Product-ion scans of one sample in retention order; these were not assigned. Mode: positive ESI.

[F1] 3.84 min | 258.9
[112.1,39%]
[168.9,40%]
[171.0,46%]
[186.5,46%]
[200.9,100%]
[201.0,39%]
[209.2,53%]
[210.9,39%]
[212.9,49%]
[213.5,42%]
[213.9,40%]
[216.9,83%]
[218.0,45%]
[218.9,38%]

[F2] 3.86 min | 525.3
[64.1,23%]
[151.0,27%]
[286.9,26%]
[287.1,31%]
[302.9,29%]
[330.1,22%]
[332.5,43%]
[340.0,23%]
[354.9,32%]
[366.9,31%]
[433.9,25%]
[447.5,24%]
[464.3,22%]
[525.3,100%]

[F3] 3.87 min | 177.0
[47.2,34%]
[83.3,30%]
[121.0,31%]
[134.9,56%]
[136.1,34%]
[138.9,73%]
[140.0,30%]
[141.0,30%]
[157.0,44%]
[158.0,32%]
[164.0,30%]
[173.0,38%]
[175.0,100%]
[177.0,39%]

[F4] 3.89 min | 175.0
[58.1,21%]
[63.9,26%]
[75.1,26%]
[77.2,23%]
[106.8,25%]
[116.0,27%]
[120.9,24%]
[123.0,26%]
[138.0,27%]
[138.9,100%]
[141.0,27%]
[157.0,60%]
[163.5,29%]
[175.0,66%]

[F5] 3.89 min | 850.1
[61.9,19%]
[225.6,18%]
[228.1,20%]
[291.9,16%]
[564.0,17%]
[584.0,19%]
[661.7,16%]
[676.0,27%]
[697.0,18%]
[742.7,18%]
[771.9,21%]
[808.0,100%]
[809.0,18%]
[809.0,22%]

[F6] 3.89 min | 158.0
[76.2,36%]
[86.1,29%]
[98.0,29%]
[99.0,41%]
[103.9,29%]
[116.0,28%]
[121.9,39%]
[125.0,28%]
[127.5,47%]
[134.0,100%]
[134.0,45%]
[134.9,31%]
[137.9,29%]
[153.0,30%]

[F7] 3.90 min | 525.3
[59.4,22%]
[237.0,19%]
[309.0,23%]
[331.0,20%]
[340.0,19%]
[371.8,19%]
[372.8,19%]
[381.1,18%]
[391.0,18%]
[424.2,24%]
[427.8,28%]
[443.8,20%]
[490.9,19%]
[525.3,100%]

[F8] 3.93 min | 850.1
[152.6,25%]
[339.9,26%]
[564.0,25%]
[652.7,21%]
[656.0,29%]
[676.0,27%]
[676.0,30%]
[677.0,24%]
[697.0,21%]
[766.0,23%]
[779.8,21%]
[794.8,21%]
[808.0,100%]
[808.1,45%]

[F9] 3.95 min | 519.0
[142.5,61%]
[156.0,79%]
[170.4,56%]
[226.5,57%]
[229.9,71%]
[246.9,68%]
[247.9,87%]
[255.0,65%]
[321.9,100%]
[348.5,59%]
[396.8,56%]
[452.0,81%]
[453.9,62%]
[454.9,77%]

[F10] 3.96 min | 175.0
[116.0,45%]
[119.0,40%]
[121.0,36%]
[138.4,52%]
[138.9,79%]
[139.0,49%]
[139.0,37%]
[145.5,43%]
[146.0,43%]
[157.0,36%]
[164.0,60%]
[173.0,39%]
[175.0,100%]
[175.0,66%]

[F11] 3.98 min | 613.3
[98.1,39%]
[169.1,28%]
[273.9,39%]
[335.2,41%]
[356.1,32%]
[375.1,35%]
[391.0,28%]
[396.5,33%]
[445.8,41%]
[448.8,41%]
[482.5,38%]
[597.2,32%]
[613.3,100%]
[613.4,29%]

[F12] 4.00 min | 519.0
[95.0,38%]
[109.7,35%]
[247.9,42%]
[256.5,38%]
[302.5,34%]
[312.5,52%]
[320.5,34%]
[321.9,100%]
[348.5,36%]
[358.9,37%]
[395.5,36%]
[434.3,38%]
[458.3,35%]
[486.2,35%]

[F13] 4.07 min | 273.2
[123.1,29%]
[134.9,29%]
[157.0,33%]
[157.0,27%]
[171.0,43%]
[174.9,27%]
[176.9,34%]
[183.0,29%]
[188.7,29%]
[198.9,100%]
[212.4,47%]
[218.4,30%]
[232.9,36%]
[253.0,33%]

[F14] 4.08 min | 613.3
[169.1,31%]
[195.1,29%]
[256.1,26%]
[370.4,26%]
[391.4,28%]
[403.1,31%]
[413.2,26%]
[424.8,24%]
[500.3,32%]
[567.3,34%]
[601.6,23%]
[601.6,27%]
[613.3,100%]
[613.5,27%]

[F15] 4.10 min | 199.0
[49.7,27%]
[108.7,26%]
[121.0,58%]
[122.9,34%]
[124.3,23%]
[134.9,40%]
[137.0,29%]
[139.0,52%]
[140.0,25%]
[141.0,36%]
[157.0,59%]
[159.0,48%]
[175.0,100%]
[177.0,35%]

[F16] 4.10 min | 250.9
[57.6,32%]
[170.0,30%]
[182.9,30%]
[185.4,32%]
[190.1,33%]
[192.9,29%]
[198.9,100%]
[199.2,27%]
[213.1,32%]
[216.9,32%]
[234.9,76%]
[235.0,41%]
[235.1,29%]
[248.9,29%]

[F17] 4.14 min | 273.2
[51.5,22%]
[119.6,24%]
[134.9,24%]
[165.0,18%]
[177.0,21%]
[179.4,19%]
[198.9,100%]
[207.9,20%]
[212.9,23%]
[214.1,20%]
[230.9,19%]
[235.0,37%]
[253.0,21%]
[270.9,19%]

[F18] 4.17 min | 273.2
[101.1,37%]
[153.0,44%]
[162.9,38%]
[178.4,43%]
[198.9,66%]
[210.9,55%]
[213.1,36%]
[216.9,88%]
[220.9,42%]
[234.9,100%]
[237.1,39%]
[257.1,34%]
[260.9,36%]
[261.9,45%]

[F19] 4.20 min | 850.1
[237.9,24%]
[320.9,21%]
[334.9,19%]
[385.7,23%]
[523.9,28%]
[544.0,21%]
[546.0,22%]
[546.2,23%]
[562.3,24%]
[656.0,23%]
[676.0,25%]
[808.0,100%]
[809.0,23%]
[810.0,29%]

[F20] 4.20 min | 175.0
[103.2,40%]
[107.0,38%]
[116.0,37%]
[116.9,24%]
[119.0,30%]
[120.9,26%]
[136.0,34%]
[139.0,100%]
[139.4,28%]
[156.0,46%]
[157.0,76%]
[165.5,38%]
[167.0,25%]
[175.0,95%]

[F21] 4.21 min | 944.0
[158.1,41%]
[193.6,34%]
[341.8,37%]
[366.9,22%]
[571.3,15%]
[639.8,27%]
[653.8,38%]
[682.7,13%]
[712.7,25%]
[834.2,30%]
[921.1,24%]
[944.0,100%]
[944.1,26%]
[944.1,18%]

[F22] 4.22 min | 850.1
[110.1,13%]
[237.0,32%]
[289.0,13%]
[325.4,13%]
[451.9,12%]
[544.0,12%]
[552.8,16%]
[580.7,13%]
[631.3,16%]
[675.7,13%]
[676.0,15%]
[696.0,12%]
[808.0,100%]
[809.0,18%]

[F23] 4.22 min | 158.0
[70.4,40%]
[89.5,50%]
[96.8,43%]
[116.0,100%]
[116.9,37%]
[125.0,38%]
[133.1,37%]
[134.0,45%]
[134.5,55%]
[134.9,42%]
[139.9,43%]
[143.0,38%]
[153.0,44%]
[156.0,63%]

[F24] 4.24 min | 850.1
[126.9,17%]
[409.1,23%]
[501.0,16%]
[543.9,20%]
[576.8,19%]
[636.0,19%]
[669.8,18%]
[676.0,23%]
[676.0,28%]
[677.0,18%]
[808.0,100%]
[808.1,18%]
[809.0,29%]
[810.0,17%]

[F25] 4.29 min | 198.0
[85.1,29%]
[89.8,32%]
[111.9,29%]
[121.0,36%]
[122.9,47%]
[139.0,100%]
[141.0,73%]
[157.0,53%]
[157.0,36%]
[159.5,34%]
[169.0,38%]
[175.0,68%]
[176.0,48%]
[198.1,31%]

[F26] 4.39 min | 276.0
[86.1,50%]
[140.9,41%]
[171.0,40%]
[171.9,39%]
[183.9,38%]
[198.9,79%]
[213.9,40%]
[216.9,40%]
[216.9,91%]
[229.0,46%]
[230.9,43%]
[235.0,100%]
[237.0,39%]
[247.8,54%]

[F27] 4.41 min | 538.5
[95.2,58%]
[286.7,62%]
[302.5,59%]
[306.9,58%]
[312.5,71%]
[323.2,65%]
[330.5,57%]
[339.5,90%]
[339.5,58%]
[367.5,82%]
[386.5,66%]
[401.9,57%]
[451.5,100%]
[463.8,71%]

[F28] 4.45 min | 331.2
[64.7,19%]
[173.0,21%]
[173.9,18%]
[180.9,18%]
[193.6,17%]
[202.1,17%]
[215.2,16%]
[221.9,20%]
[224.1,20%]
[246.4,24%]
[255.9,16%]
[266.9,16%]
[275.9,17%]
[331.2,100%]

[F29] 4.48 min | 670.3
[57.4,39%]
[99.1,40%]
[116.7,39%]
[119.5,40%]
[133.2,46%]
[148.8,43%]
[155.1,46%]
[158.1,100%]
[176.1,48%]
[281.0,48%]
[337.1,45%]
[363.3,39%]
[524.4,45%]
[554.8,43%]

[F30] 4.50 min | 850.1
[176.0,23%]
[179.0,19%]
[185.1,20%]
[246.9,20%]
[300.0,19%]
[340.9,22%]
[411.9,26%]
[592.0,30%]
[617.3,22%]
[634.8,20%]
[676.0,21%]
[694.0,22%]
[696.0,20%]
[808.0,100%]

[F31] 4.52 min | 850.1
[100.2,17%]
[147.1,17%]
[185.9,26%]
[351.9,23%]
[462.0,20%]
[564.0,34%]
[676.0,27%]
[699.2,26%]
[702.9,22%]
[766.0,20%]
[788.0,20%]
[806.8,20%]
[808.0,100%]
[809.0,34%]

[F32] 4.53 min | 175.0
[125.0,59%]
[126.0,60%]
[134.0,61%]
[137.3,60%]
[138.9,57%]
[140.0,51%]
[141.0,57%]
[143.1,51%]
[151.8,64%]
[157.0,92%]
[158.0,52%]
[159.0,54%]
[173.0,52%]
[175.0,100%]

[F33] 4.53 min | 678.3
[113.1,39%]
[114.1,59%]
[145.1,37%]
[158.1,100%]
[352.1,34%]
[353.1,42%]
[357.0,31%]
[360.8,32%]
[417.1,32%]
[522.3,31%]
[538.1,33%]
[587.0,33%]
[639.1,31%]
[657.1,32%]

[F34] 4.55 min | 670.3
[113.1,24%]
[114.1,24%]
[127.1,21%]
[145.1,42%]
[158.1,75%]
[159.1,16%]
[176.1,100%]
[177.1,17%]
[281.0,34%]
[309.1,20%]
[319.1,14%]
[337.1,57%]
[338.1,15%]
[589.1,12%]

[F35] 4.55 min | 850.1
[96.0,31%]
[158.1,36%]
[184.0,28%]
[207.0,32%]
[274.1,33%]
[288.0,28%]
[391.2,30%]
[468.4,31%]
[473.1,30%]
[540.9,31%]
[635.2,29%]
[676.0,31%]
[808.0,100%]
[809.1,31%]

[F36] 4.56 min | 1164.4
[82.4,24%]
[113.1,24%]
[139.5,28%]
[142.2,26%]
[144.1,27%]
[145.1,28%]
[158.1,100%]
[160.1,25%]
[161.1,22%]
[176.1,23%]
[281.0,25%]
[282.1,22%]
[337.1,24%]
[510.2,21%]

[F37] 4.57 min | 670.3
[113.1,24%]
[114.1,29%]
[127.1,21%]
[140.1,16%]
[145.1,28%]
[158.1,100%]
[176.1,54%]
[177.1,21%]
[281.0,39%]
[281.1,15%]
[282.0,35%]
[309.1,14%]
[337.1,23%]
[338.1,22%]

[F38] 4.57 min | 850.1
[112.0,25%]
[150.0,35%]
[199.1,29%]
[230.9,32%]
[463.3,35%]
[512.3,29%]
[515.6,33%]
[539.6,34%]
[584.0,30%]
[648.8,33%]
[656.0,32%]
[676.0,43%]
[808.0,100%]
[809.0,37%]

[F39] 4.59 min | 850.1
[158.1,16%]
[158.1,16%]
[187.7,18%]
[219.8,19%]
[299.9,16%]
[319.1,19%]
[452.0,23%]
[452.9,18%]
[636.0,16%]
[808.0,100%]
[808.1,23%]
[808.1,18%]
[809.0,23%]
[809.0,19%]

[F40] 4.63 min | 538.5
[134.0,63%]
[166.0,61%]
[169.0,63%]
[235.5,69%]
[247.9,59%]
[299.9,58%]
[330.5,71%]
[331.0,58%]
[340.0,72%]
[341.9,65%]
[351.0,70%]
[395.5,100%]
[435.1,69%]
[489.9,69%]

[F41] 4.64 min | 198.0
[47.0,25%]
[111.0,25%]
[114.3,27%]
[116.9,47%]
[121.0,25%]
[134.9,34%]
[137.9,26%]
[139.0,29%]
[141.0,42%]
[157.0,45%]
[159.0,44%]
[174.7,31%]
[175.0,44%]
[177.0,100%]

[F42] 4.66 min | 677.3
[50.0,24%]
[113.1,34%]
[114.1,40%]
[127.1,25%]
[158.1,97%]
[176.1,69%]
[203.2,24%]
[253.0,28%]
[281.0,100%]
[282.0,26%]
[309.1,27%]
[321.1,35%]
[337.1,45%]
[589.1,27%]

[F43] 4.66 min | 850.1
[100.1,20%]
[108.0,19%]
[174.0,20%]
[225.9,20%]
[244.0,25%]
[403.2,25%]
[431.9,37%]
[544.0,37%]
[632.8,22%]
[656.0,19%]
[724.7,22%]
[732.4,23%]
[808.0,100%]
[808.1,28%]

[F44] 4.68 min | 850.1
[299.9,19%]
[329.0,22%]
[340.0,23%]
[446.2,19%]
[461.0,20%]
[578.2,20%]
[588.7,20%]
[656.0,22%]
[676.0,30%]
[677.0,21%]
[721.2,26%]
[731.6,19%]
[808.0,100%]
[809.0,24%]

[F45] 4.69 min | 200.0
[56.8,23%]
[121.0,46%]
[121.9,30%]
[132.3,27%]
[134.9,36%]
[137.0,24%]
[139.0,29%]
[141.0,25%]
[157.0,98%]
[159.0,40%]
[173.0,25%]
[175.0,100%]
[177.0,46%]
[195.0,25%]

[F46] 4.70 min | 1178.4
[103.9,19%]
[115.0,21%]
[122.9,22%]
[145.1,20%]
[158.1,100%]
[259.2,19%]
[281.0,26%]
[302.2,26%]
[335.1,20%]
[472.8,19%]
[573.8,22%]
[682.4,20%]
[901.1,30%]
[1112.8,20%]

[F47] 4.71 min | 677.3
[113.1,10%]
[127.1,20%]
[140.1,16%]
[158.1,100%]
[176.1,47%]
[177.1,11%]
[281.0,64%]
[282.0,12%]
[309.1,16%]
[319.1,13%]
[334.0,9%]
[337.1,34%]
[338.1,12%]
[347.1,13%]

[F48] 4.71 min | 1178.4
[48.4,28%]
[74.3,27%]
[113.1,33%]
[140.1,30%]
[158.1,100%]
[158.1,40%]
[159.1,27%]
[159.1,30%]
[281.0,37%]
[291.1,30%]
[337.1,39%]
[701.1,28%]
[777.3,31%]
[987.0,33%]

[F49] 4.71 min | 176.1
[101.7,42%]
[102.2,41%]
[116.9,37%]
[117.1,41%]
[121.1,41%]
[124.3,36%]
[136.9,60%]
[138.9,64%]
[139.0,66%]
[141.0,38%]
[148.1,51%]
[157.0,100%]
[158.0,36%]
[160.0,48%]

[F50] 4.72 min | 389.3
[137.1,14%]
[243.3,14%]
[263.4,14%]
[268.9,16%]
[275.4,17%]
[287.0,14%]
[291.9,15%]
[330.4,14%]
[331.2,14%]
[332.1,15%]
[341.9,14%]
[351.0,18%]
[389.2,100%]
[389.3,30%]

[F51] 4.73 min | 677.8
[114.1,19%]
[127.1,57%]
[145.1,35%]
[158.1,92%]
[176.1,87%]
[281.0,100%]
[281.1,19%]
[282.0,20%]
[309.1,17%]
[319.1,23%]
[335.1,20%]
[337.1,58%]
[338.1,19%]
[347.1,20%]

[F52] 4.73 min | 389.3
[47.5,7%]
[129.0,12%]
[211.1,8%]
[225.1,8%]
[273.9,8%]
[281.0,7%]
[299.9,9%]
[315.1,9%]
[316.9,8%]
[336.9,8%]
[352.8,11%]
[389.2,100%]
[389.3,15%]
[389.6,10%]

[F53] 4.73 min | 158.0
[89.9,49%]
[98.0,46%]
[107.0,56%]
[113.0,32%]
[125.0,100%]
[125.5,48%]
[127.0,38%]
[134.0,96%]
[134.9,34%]
[138.9,53%]
[141.0,41%]
[143.5,44%]
[145.0,38%]
[153.0,30%]

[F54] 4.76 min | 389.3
[88.1,10%]
[117.4,10%]
[123.0,15%]
[184.7,11%]
[192.9,11%]
[236.1,10%]
[251.9,10%]
[274.8,10%]
[281.7,14%]
[319.1,11%]
[329.9,12%]
[332.9,10%]
[341.0,10%]
[389.2,100%]

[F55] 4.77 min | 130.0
[107.0,89%]
[116.9,100%]
[117.9,63%]

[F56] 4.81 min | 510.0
[49.4,65%]
[144.1,50%]
[196.0,43%]
[226.1,34%]
[247.7,33%]
[287.0,39%]
[327.9,54%]
[369.2,34%]
[402.8,55%]
[438.9,36%]
[446.8,55%]
[507.3,100%]
[507.8,40%]
[508.3,45%]

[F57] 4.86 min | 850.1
[51.4,17%]
[162.6,15%]
[341.8,21%]
[527.7,18%]
[562.7,25%]
[661.6,15%]
[676.0,33%]
[676.5,16%]
[676.8,16%]
[694.0,18%]
[722.3,16%]
[808.0,100%]
[808.1,29%]
[844.1,16%]

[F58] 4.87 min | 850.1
[54.0,16%]
[248.9,20%]
[290.8,17%]
[465.3,17%]
[524.0,17%]
[544.0,16%]
[551.6,18%]
[575.6,16%]
[584.0,21%]
[694.0,17%]
[776.7,17%]
[808.0,100%]
[808.4,22%]
[809.0,25%]

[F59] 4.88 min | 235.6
[63.6,100%]
[71.3,74%]
[92.0,71%]
[99.0,70%]
[121.0,81%]
[121.0,68%]
[133.0,74%]
[135.0,85%]
[137.8,64%]
[139.0,70%]
[180.9,83%]
[184.9,81%]
[202.0,85%]
[228.9,80%]

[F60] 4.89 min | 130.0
[101.1,84%]
[114.0,100%]
[116.9,71%]

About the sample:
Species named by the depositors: Actinomyces
Instrument: maXis
Title: ICBG Stuffs Upload
Tags: proteomics
